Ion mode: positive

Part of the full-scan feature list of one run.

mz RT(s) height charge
124.961 918 4.1e0 -
109.509 918 4.1e0 -
438.378 919 1.4e1 -
111.519 919 1.3e1 -
108.517 919 1.2e1 -
658.507 920 2.1e1 -
527.422 920 7.6e0 -
101.966 921 2.4e1 -
482.817 921 1.6e1 -
528.419 921 1.2e1 -
663.462 921 6.1e0 -
128.032 921 5.9e0 -
139.984 922 2.4e1 -
498.401 922 9.1e0 -
793.245 922 7.1e0 -
102.506 923 1.0e1 -
141.993 923 9.1e0 -
186.979 925 1.3e1 -
112.516 925 7.1e0 -
379.293 925 6.1e0 -
394.355 925 5.1e0 -
498.413 926 9.1e0 -
339.343 926 7.1e0 -
171.099 926 4.1e0 -
147.936 927 1.9e1 -
716.194 927 1.1e1 -
172.986 927 1.0e1 -
102.126 927 1.0e1 -
108.513 928 7.1e0 -
542.426 928 6.1e0 -
284.909 929 1.5e1 -
672.522 929 1.0e1 -
440.356 930 1.8e1 -
223.990 930 1.4e1 -
575.417 930 9.1e0 -
108.907 930 8.1e0 -
128.030 930 7.1e0 -
612.171 930 7.1e0 -
119.956 930 5.1e0 -
1004.254 930 5.1e0 -
